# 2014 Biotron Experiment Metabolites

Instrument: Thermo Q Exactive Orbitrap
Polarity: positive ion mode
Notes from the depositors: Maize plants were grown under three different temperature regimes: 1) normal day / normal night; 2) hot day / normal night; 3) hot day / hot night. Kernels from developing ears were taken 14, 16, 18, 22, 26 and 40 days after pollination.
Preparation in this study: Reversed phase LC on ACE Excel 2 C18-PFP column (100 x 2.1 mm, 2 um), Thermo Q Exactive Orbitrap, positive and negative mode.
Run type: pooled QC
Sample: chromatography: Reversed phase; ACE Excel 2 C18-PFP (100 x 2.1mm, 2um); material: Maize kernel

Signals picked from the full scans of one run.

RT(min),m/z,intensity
14.17,83.0612,3.5e7
14.18,111.0208,8.4e5
14.20,101.0715,1.2e7
14.23,83.0612,3.6e7
14.29,101.0715,1.1e7
14.34,235.1694,7.7e5
14.43,219.1747,8.2e5
14.44,83.0612,3.9e7
14.50,195.1747,1.2e6
14.50,177.1638,7.7e5
14.52,83.0612,4.1e7
14.61,83.0612,4.0e7
14.65,111.0208,1.0e6
14.67,110.0205,3.8e6
14.70,105.0429,4.6e6
14.73,297.2421,8.6e5
14.75,105.0429,4.3e6
14.81,83.0611,4.2e7
14.84,279.1590,1.1e6
14.87,83.0611,4.1e7
14.89,105.0429,4.4e6
14.91,101.0715,1.2e7
14.95,83.0611,4.1e7
14.96,101.0715,1.2e7
15.00,105.0429,4.5e6
15.02,102.0344,7.8e5
15.04,110.0205,3.6e6
15.09,83.0612,4.3e7
15.11,105.0429,4.6e6
15.15,111.0207,8.9e5
15.23,101.0715,1.2e7
15.26,101.0715,1.2e7
15.34,105.0429,4.8e6
15.39,280.2639,8.2e5
15.42,101.0715,1.3e7
15.43,105.0429,4.9e6
15.44,83.0612,4.4e7
15.44,758.5707,9.6e6
15.44,785.5889,1.0e6
15.50,784.5873,2.2e6
15.51,83.0612,4.2e7
15.52,101.0715,1.3e7
15.53,110.0205,4.2e6
15.58,83.0611,4.3e7
15.58,101.0715,1.3e7
15.61,105.0429,5.2e6
15.62,101.0715,1.3e7
15.67,83.0612,4.1e7
15.69,83.0612,4.1e7
15.70,101.0715,1.4e7
15.80,83.0611,4.2e7
15.85,83.0612,4.1e7
15.96,83.0611,4.2e7
15.99,83.0611,4.2e7
15.99,105.0429,5.2e6
16.06,101.0715,1.4e7
16.19,101.0715,1.4e7
16.22,83.0611,4.1e7
16.24,83.0612,4.1e7
16.29,256.2634,7.1e5
16.39,282.2795,3.0e6
16.42,434.2306,2.0e6
16.44,83.0611,4.2e7
16.46,543.4441,7.1e5
16.47,83.0611,4.1e7
16.62,282.2795,9.3e5
16.64,83.0611,4.7e7
16.65,105.0429,7.6e6
16.69,83.0612,5.1e7
16.74,105.0429,9.8e6
16.74,110.0204,3.7e6
16.77,83.0612,5.4e7
16.77,101.0715,2.4e7
16.79,104.1076,1.3e6
16.81,786.6024,1.1e7
16.81,782.5702,9.2e5
16.83,83.0611,5.8e7
16.86,105.0429,1.2e7
16.88,83.0611,5.8e7
16.88,760.5812,1.7e6
16.88,788.6097,1.6e6
16.90,101.0715,2.7e7
16.90,808.5849,1.8e6
16.92,144.9823,8.5e5
16.92,247.1666,6.8e5
16.93,83.0612,6.0e7
16.95,101.0715,3.0e7
16.95,84.0644,2.9e6
16.96,102.0747,1.4e6
16.96,780.5535,1.3e6
16.98,90.9773,7.7e5
16.98,105.0429,1.3e7
17.01,97.0766,1.5e6
17.01,85.0767,2.7e7
17.01,108.0688,4.8e6
17.01,110.0718,3.2e6
17.01,87.0561,2.9e6
17.01,111.0922,2.7e6
17.01,126.1028,2.6e6
17.01,128.0821,1.3e6
